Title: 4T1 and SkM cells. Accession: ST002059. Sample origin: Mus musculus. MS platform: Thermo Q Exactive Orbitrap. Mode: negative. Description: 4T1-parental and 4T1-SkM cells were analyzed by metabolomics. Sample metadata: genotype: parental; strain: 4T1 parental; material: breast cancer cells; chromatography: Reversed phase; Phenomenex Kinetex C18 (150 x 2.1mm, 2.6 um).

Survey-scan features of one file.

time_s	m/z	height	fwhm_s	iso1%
40	530.722	2.0e5	2	-
40	590.678	1.9e5	2	-
40	362.830	1.8e5	2	-
40	588.681	1.7e5	2	-
40	302.836	1.6e5	2	-
40	420.788	1.5e5	2	-
40	217.030	1.5e5	2	-
40	480.726	1.4e5	2	-
40	304.833	1.4e5	2	-
40	422.768	1.3e5	2	-
40	466.728	1.3e5	2	-
40	236.931	1.2e5	3	-
40	544.739	1.2e5	2	-
40	534.712	1.1e5	2	-
40	602.699	1.1e5	2	-
40	538.685	1.1e5	2	-
40	102.955	2.2e7	3	1
40	228.903	2.1e6	2	-
40	164.956	1.9e6	5	-
40	230.900	1.3e6	2	-
40	244.898	8.8e5	2	-
40	290.856	7.5e5	2	-
40	356.846	6.9e5	2	-
40	354.849	6.8e5	2	-
40	242.918	6.0e5	2	-
40	312.903	5.5e5	2	-
40	368.864	4.7e5	1	-
40	370.862	4.3e5	2	-
40	414.805	4.1e5	2	-
40	244.915	3.8e5	2	-
40	472.763	3.2e5	2	-
40	124.006	3.2e5	3	-
40	412.808	3.2e5	2	-
40	482.792	2.6e5	1	-
40	370.844	2.5e5	2	-
40	126.904	2.5e5	1	-
40	246.895	2.2e5	4	-
40	232.897	2.2e5	2	-
40	324.922	2.2e5	2	-
40	428.820	2.0e5	2	-
40	436.852	2.0e5	1	-
40	474.760	1.9e5	2	-
40	540.751	1.9e5	1	-
40	480.795	1.8e5	1	-
40	486.780	1.6e5	2	-
40	598.710	1.6e5	2	-
40	186.956	1.5e5	2	-
40	372.841	1.5e5	2	-
40	542.747	1.5e5	1	-
40	428.803	1.5e5	2	-
40	496.808	1.5e5	1	-
40	430.800	1.4e5	3	-
40	494.811	1.4e5	1	-
40	290.903	1.4e5	4	-
40	600.705	1.3e5	1	-
40	416.803	1.3e5	1	-
40	554.767	1.3e5	1	-
40	372.859	1.3e5	1	-
40	426.822	1.3e5	1	-
40	488.758	1.2e5	2	-
40	610.732	1.2e5	1	-
41	296.890	1.9e6	2	-
41	170.943	1.3e6	3	-
41	298.887	1.2e6	2	-
41	310.906	8.5e5	2	-
41	364.878	5.8e5	2	-
41	181.071	5.2e5	2	-
41	378.894	4.5e5	2	-
41	184.959	4.4e5	3	-
41	172.940	4.2e5	3	-
41	232.944	4.1e5	6	-
41	178.972	4.0e5	4	-
41	366.875	3.9e5	3	-
41	312.885	3.8e5	2	-
41	380.891	2.9e5	2	-
41	422.837	2.7e5	2	-
41	424.834	2.6e5	2	-
41	246.960	1.9e5	4	-
41	438.849	1.8e5	2	-
41	490.824	1.7e5	2	-
41	492.821	1.5e5	2	-
41	392.909	1.5e5	2	-
41	186.938	1.3e5	3	-
41	85.003	1.3e5	62	-
41	504.839	1.2e5	2	-
41	238.932	2.2e6	5	3
41	252.947	8.9e5	3	-
41	334.951	3.2e5	3	-
41	432.865	2.9e5	3	-
41	446.881	2.9e5	2	-
41	254.944	2.6e5	3	-
41	434.862	1.8e5	3	-
41	448.878	1.8e5	3	-
41	380.873	1.7e5	3	-
41	460.897	1.2e5	2	-
41	572.827	1.1e5	2	-
41	514.868	2.0e5	3	-
41	82.953	1.3e5	3	-
42	306.919	1.8e6	5	5
42	320.935	1.1e6	4	5
42	254.926	6.4e5	6	-
42	500.853	1.9e5	3	-
42	516.865	1.3e5	3	-
42	568.840	1.3e5	5	-
42	528.884	1.1e5	3	-
42	388.922	7.1e5	4	7
42	402.938	2.9e5	3	9
42	470.925	2.7e5	3	-
42	582.856	1.7e5	3	-
42	268.942	1.3e5	4	-
42	502.850	1.2e5	3	-
42	650.844	1.1e5	3	-
42	358.995	2.9e5	3	-
43	127.000	9.8e6	5	3
43	141.016	1.5e6	4	4
43	276.992	1.0e6	3	6
43	374.907	8.9e5	5	7
43	456.910	5.0e5	4	10
43	209.004	4.5e5	4	-
43	524.897	4.2e5	3	-
43	426.982	2.8e5	3	14
43	494.970	2.5e5	3	12
43	538.913	2.2e5	3	-
43	562.957	2.2e5	3	18
43	291.008	2.0e5	3	-
43	606.901	1.9e5	3	13
43	526.894	1.3e5	4	-
43	674.889	1.2e5	3	-
43	336.930	1.1e5	3	-
43	262.976	3.3e6	3	5
43	344.979	1.2e6	3	8
43	412.967	8.9e5	3	9
43	592.885	3.2e5	4	13
43	278.950	1.1e5	3	-
43	330.964	3.3e6	3	7
43	194.988	1.6e6	4	5
43	480.954	7.8e5	3	10
43	548.942	6.2e5	2	11
43	630.945	1.9e5	3	-
44	112.984	3.4e7	5	2
44	248.960	7.2e6	3	4
44	316.948	5.7e6	3	6
44	180.972	4.2e6	4	4
44	384.936	3.2e6	3	7
44	398.951	2.3e6	3	9
44	452.923	1.9e6	3	8
44	466.938	1.8e6	3	9
44	534.926	1.1e6	3	10
44	602.914	7.6e5	2	10
44	588.898	5.5e5	3	12
44	616.929	4.8e5	2	13
44	510.881	4.6e5	4	-
44	670.901	3.8e5	2	13
44	76.987	2.8e5	5	-
44	684.917	2.6e5	2	-
44	84.989	2.5e5	7	-
44	414.925	2.5e5	3	-
44	346.938	2.3e5	3	-
44	482.913	2.3e5	3	10
44	550.900	2.1e5	2	-
44	660.873	1.9e5	3	-
44	738.889	1.9e5	2	-
44	728.861	1.8e5	3	-
44	618.888	1.7e5	2	-
44	752.904	1.4e5	2	-
44	496.928	1.3e5	3	-
44	520.910	1.0e6	3	8
44	578.869	2.8e5	3	12
44	656.886	2.6e5	2	15
44	390.902	2.1e5	5	-
44	536.884	2.1e5	2	-
44	646.857	1.9e5	3	-
44	512.878	1.4e5	3	-
44	604.872	1.3e5	2	-
44	458.889	1.3e5	4	-
44	724.874	1.2e5	2	-
44	442.894	6.1e5	5	8
44	332.922	4.5e5	2	-
44	322.914	3.5e5	5	-
44	400.909	3.4e5	3	-
44	246.945	3.0e5	4	-
44	468.897	3.0e5	3	-
44	264.935	2.9e5	4	-
44	156.974	2.6e5	5	-
44	314.933	2.2e5	3	-
44	526.855	1.3e5	3	-
45	322.893	1.8e5	5	-
45	458.868	1.6e5	3	-
45	390.881	1.6e5	4	-
45	594.844	1.2e5	2	-
45	174.955	4.3e6	2	3
45	134.864	1.6e6	1	-
45	132.867	1.6e6	1	-
45	242.943	9.4e5	1	-
45	188.971	9.1e5	2	-
45	158.978	8.8e5	2	10
45	261.914	4.6e5	2	10
45	128.958	4.1e5	4	-
45	310.931	4.0e5	1	-
45	397.889	3.8e5	2	-
45	146.960	3.8e5	2	-
45	328.904	3.6e5	2	-
45	194.924	3.3e5	2	-
45	329.902	3.2e5	2	-
45	123.901	3.1e5	2	-
45	260.916	3.1e5	2	-
45	226.966	3.0e5	2	-
45	378.919	2.9e5	1	-
45	256.959	2.7e5	1	-
45	396.891	2.6e5	1	-
45	387.860	2.3e5	2	-
45	206.944	2.2e5	2	-
45	172.993	2.0e5	1	-
45	324.947	1.8e5	1	-
45	148.918	1.8e5	2	-
45	160.938	1.7e5	2	-
45	294.953	1.6e5	1	-
45	342.920	1.6e5	2	-
45	130.982	1.4e5	2	-
45	386.863	1.4e5	2	-
45	362.941	1.4e5	1	-
45	274.932	1.3e5	2	-
45	330.899	1.3e5	2	-
45	275.930	1.2e5	2	-
45	411.905	1.1e5	2	-
45	300.902	1.1e5	2	-
46	192.928	8.5e5	2	-
46	193.926	8.4e5	2	-
46	149.936	5.4e5	2	-
46	164.926	5.3e5	2	-
46	146.922	4.9e5	2	-
46	207.931	4.0e5	2	-
46	136.893	2.5e5	2	-
46	147.920	2.4e5	2	-
46	190.928	2.3e5	2	-
46	125.872	2.1e5	2	-
46	183.897	2.0e5	3	-
46	319.873	2.0e5	2	-
46	178.977	1.7e5	2	-
46	207.836	1.7e5	1	-
46	187.873	1.6e5	1	-
46	215.868	1.6e5	1	-
46	166.923	1.5e5	2	-
46	205.839	1.5e5	2	-
46	182.899	1.5e5	2	-
46	251.885	1.5e5	2	-
46	232.915	1.4e5	2	-
46	90.932	1.4e5	2	-
46	197.902	1.3e5	1	-
46	179.936	1.3e5	2	-
46	146.938	1.2e5	2	-
46	318.875	1.2e5	2	-
46	189.870	1.2e5	1	-
46	150.982	1.1e5	2	-
46	88.987	1.9e6	4	2
46	91.002	5.7e5	3	-
46	103.014	4.4e5	70	-
46	68.013	3.8e5	11	-
46	160.841	3.1e5	2	-
46	162.838	3.0e5	2	-
46	75.007	2.8e5	4	-
46	133.013	2.8e5	2	-
46	129.055	2.7e5	3	-
46	84.008	1.9e5	4	-
46	72.992	1.9e5	3	-
46	200.965	1.9e5	2	-
46	87.007	1.5e5	4	-
46	115.039	1.3e5	4	-
46	129.878	1.2e5	6	-
46	173.868	1.1e5	5	-
47	89.023	4.6e6	2	4
47	306.077	3.8e6	1	10
47	128.034	1.4e6	1	-
47	92.927	1.0e6	8	-
47	328.059	9.0e5	1	12
47	117.018	7.5e5	1	-
47	94.924	6.5e5	7	-
47	68.994	5.2e5	1	-
47	157.011	5.0e5	2	-
47	146.982	3.3e5	2	-
47	88.003	3.0e5	5	-
47	338.067	2.6e5	1	-
47	396.046	1.8e5	1	-
47	116.070	1.6e5	2	-
47	386.017	1.6e5	1	-
47	196.022	1.5e5	1	-
47	100.003	1.4e5	2	-
47	146.946	1.3e5	4	-
47	565.048	1.2e5	2	-
47	101.023	1.1e5	5	-
47	96.959	3.4e6	2	-
47	154.918	2.8e5	2	-
47	106.040	2.5e5	12	-
47	186.929	2.4e5	1	-
47	164.947	2.2e5	1	-
47	165.836	1.9e5	6	-
47	163.839	1.8e5	6	-
47	98.955	1.4e5	1	-
47	254.917	1.4e5	1	-
47	216.919	1.1e5	2	-
47	305.069	1.1e5	2	-
48	82.953	1.1e5	5	-
49	154.927	6.6e5	8	-
50	156.924	2.2e5	7	-
50	216.928	1.2e5	8	-
50	132.945	1.2e5	7	-
52	346.056	2.7e5	2	-
52	662.103	1.6e5	2	-
54	135.030	5.1e6	1	5
54	150.041	7.6e5	1	-
54	243.062	6.9e5	2	-
54	180.066	6.8e5	1	-
54	111.019	6.3e5	2	-
54	289.068	2.6e5	1	-
54	203.018	2.5e5	1	-
54	279.039	2.3e5	1	-
54	192.989	1.4e5	1	-
55	221.958	2.3e5	13	5
55	234.976	1.9e5	6	5
55	220.960	1.7e5	10	-
55	177.967	1.7e5	16	-
55	130.086	1.8e6	3	7
55	141.016	5.8e5	14	3
55	207.942	2.2e5	19	-
55	198.074	2.0e5	3	8
56	235.973	1.8e5	15	7
56	163.952	1.5e5	19	-
59	218.103	2.3e5	2	-
59	267.073	2.8e6	2	11
59	335.061	2.8e5	2	11
59	303.050	1.5e5	2	-
60	282.084	3.5e5	2	-
69	134.893	3.7e5	37	-
69	136.891	1.1e5	36	-
76	164.071	1.1e6	2	10
79	121.028	6.1e5	3	7
88	136.050	1.2e5	50	-
89	115.050	1.9e5	56	5
89	92.024	1.4e5	57	-
89	86.023	1.2e5	51	-
98	113.034	2.5e5	63	4
98	99.019	1.4e5	58	4
98	84.989	1.2e5	39	-
98	94.979	1.2e5	30	-
98	98.023	2.6e5	58	4
100	74.023	1.1e5	19	-
102	83.024	1.1e6	50	-
102	134.046	1.6e5	3	-
102	106.040	6.8e5	3	5
102	109.039	2.2e5	50	-
102	97.039	1.8e5	50	-
102	160.935	1.1e5	6	-
103	203.082	7.4e5	1	-
103	260.187	1.2e5	1	-
103	207.012	2.1e5	1	-
104	168.988	3.6e6	2	3
104	212.979	2.1e6	2	-
104	183.004	1.7e5	1	-
104	261.134	1.4e5	2	-
104	201.113	1.3e5	2	-
104	221.082	5.2e5	2	-
104	157.086	2.9e5	2	9
104	159.102	1.3e5	2	-
105	214.144	3.4e5	1	-
105	215.128	1.8e5	2	-
105	157.122	1.3e5	37	-
106	248.080	1.2e6	2	27
106	211.097	1.9e5	2	-
106	497.168	1.1e5	3	-
106	312.973	2.2e5	1	-
106	173.117	2.1e5	3	8
106	255.088	1.1e5	2	-
106	241.144	2.1e5	2	16
107	171.102	1.0e6	2	10
107	149.060	3.4e5	2	10
107	228.160	3.5e5	1	-
107	187.133	2.3e5	3	11
107	229.144	1.4e5	2	-
108	449.150	4.1e5	1	23
108	115.075	1.9e5	2	-
108	363.061	1.9e5	4	20
108	119.034	1.7e5	16	7
108	343.140	5.0e7	1	18
108	297.134	1.9e7	1	16
108	357.155	1.9e7	1	20
108	116.927	2.3e6	17	-
108	333.111	2.0e6	1	17
108	447.134	1.4e6	1	21
108	299.045	9.0e5	4	-
108	127.000	6.5e5	11	4
108	163.060	3.6e5	2	5
108	117.927	3.3e5	18	8
108	501.198	1.8e5	1	34
108	100.932	1.6e5	2	-
108	300.044	1.2e5	4	12
108	359.135	1.1e5	3	-
108	395.111	1.1e5	1	-
108	221.067	2.6e5	6	9
108	315.181	1.3e5	1	21
109	412.967	5.5e5	1	-
